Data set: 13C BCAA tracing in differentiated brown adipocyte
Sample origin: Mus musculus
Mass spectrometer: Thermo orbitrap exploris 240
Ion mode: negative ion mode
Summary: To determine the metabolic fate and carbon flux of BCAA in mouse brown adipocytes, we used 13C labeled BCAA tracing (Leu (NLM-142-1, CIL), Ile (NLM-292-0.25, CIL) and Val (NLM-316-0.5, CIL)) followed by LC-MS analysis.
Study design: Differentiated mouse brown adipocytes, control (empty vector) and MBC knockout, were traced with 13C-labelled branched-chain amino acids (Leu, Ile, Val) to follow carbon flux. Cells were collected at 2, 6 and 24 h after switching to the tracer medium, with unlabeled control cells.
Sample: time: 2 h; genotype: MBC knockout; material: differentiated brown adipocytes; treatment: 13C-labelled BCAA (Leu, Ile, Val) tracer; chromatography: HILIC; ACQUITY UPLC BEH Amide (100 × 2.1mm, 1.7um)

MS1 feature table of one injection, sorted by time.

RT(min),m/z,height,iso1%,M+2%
6.91,102.0278,9.3e5,-,-
6.91,145.0507,2.4e5,-,-
6.91,139.0377,1.2e5,18,-
6.91,205.0094,9.4e4,-,-
6.91,506.1364,7.6e4,-,-
6.91,443.1405,7.2e4,-,-
6.91,245.0020,6.9e4,-,-
6.92,295.0429,2.2e5,11,11
6.92,146.9935,1.2e5,-,-
6.92,214.0486,8.0e4,-,-
6.92,317.0248,7.2e4,-,-
6.93,117.0194,9.0e5,-,-
6.93,243.0623,9.9e4,-,-
6.95,120.0294,9.6e4,14,-
6.98,131.0350,2.8e5,-,-
6.99,161.0455,3.4e5,-,-
6.99,324.0509,1.5e5,-,-
6.99,336.0333,8.0e4,-,-
7.00,242.0800,7.4e5,7,-
7.00,253.0095,4.1e5,-,-
7.00,398.1193,3.2e5,12,-
7.00,188.0565,2.9e5,-,-
7.00,573.2198,1.6e5,-,-
7.00,480.1228,1.5e5,-,-
7.00,400.0987,1.4e5,-,-
7.00,302.1012,1.3e5,-,-
7.00,338.0989,1.3e5,-,-
7.00,171.0063,1.2e5,-,-
7.00,420.1015,1.0e5,-,-
7.00,319.0914,8.3e4,-,-
7.00,317.0021,8.2e4,-,-
7.00,504.0841,7.7e4,-,-
7.00,274.9915,6.7e4,-,-
7.00,279.0253,6.5e4,-,-
7.00,399.0046,6.2e4,-,-
7.02,193.0354,6.9e5,6,-
7.02,330.0767,2.8e5,-,-
7.02,196.9943,1.5e5,-,-
7.03,235.9536,3.7e5,-,-
7.03,232.9791,1.3e5,-,-
7.03,173.9575,9.5e4,-,-
7.05,313.9311,1.3e5,-,-
7.05,208.9346,6.7e4,-,-
7.06,506.1363,1.5e5,-,-
7.06,443.1405,1.2e5,-,-
7.07,318.0766,7.6e5,-,-
7.07,340.0579,3.3e5,-,-
7.07,135.9805,2.7e5,-,-
7.07,173.0932,2.0e5,-,-
7.07,328.9846,2.0e5,-,-
7.07,349.0748,1.6e5,-,-
7.07,365.0316,1.0e5,-,-
7.07,116.0354,8.5e4,-,-
7.07,406.1287,8.3e4,-,-
7.07,427.0184,8.1e4,-,-
7.07,262.9553,8.1e4,-,-
7.07,217.9837,7.9e4,-,-
7.07,491.0147,7.9e4,-,-
7.07,103.0401,7.9e4,-,-
7.07,368.9764,7.1e4,-,-
7.07,237.0619,7.0e4,-,-
7.07,321.9687,6.9e4,-,-
7.07,463.0122,6.8e4,-,-
7.09,366.1085,8.4e5,-,-
7.09,283.0298,8.4e5,-,-
7.09,222.0620,8.2e5,-,-
7.09,217.0030,7.9e5,-,-
7.09,145.0619,7.8e5,-,-
7.09,118.0510,7.5e5,-,-
7.09,87.0087,5.8e5,-,-
7.09,325.1255,5.7e5,19,19
7.09,133.0143,4.7e5,-,-
7.09,200.0330,4.6e5,-,-
7.09,305.0232,3.9e5,-,-
7.09,236.0776,3.7e5,-,-
7.09,341.1084,3.3e5,-,-
7.09,203.0743,3.1e5,-,-
7.09,261.0593,3.0e5,-,-
7.09,299.0063,2.7e5,-,-
7.09,343.0617,2.7e5,-,-
7.09,136.1075,2.7e5,-,-
7.09,203.0861,2.6e5,-,-
7.09,159.0299,2.6e5,-,-
7.09,463.0931,2.5e5,-,-
7.09,321.0805,2.4e5,-,-
7.09,334.1259,2.3e5,-,-
7.09,325.0770,2.2e5,-,-
7.09,387.0256,2.1e5,-,-
7.09,345.0151,2.1e5,-,-
7.09,404.1042,1.8e5,-,-
7.09,410.9871,1.6e5,-,-
7.09,146.0653,1.6e5,-,-
7.09,131.0463,1.6e5,-,-
7.09,381.0088,1.5e5,-,-
7.09,311.1098,1.4e5,-,-
7.09,362.0854,1.4e5,-,-
7.09,72.9931,1.3e5,-,-
7.09,111.0200,1.2e5,-,-
7.09,78.9586,1.2e5,-,-
7.09,344.1016,1.0e5,-,-
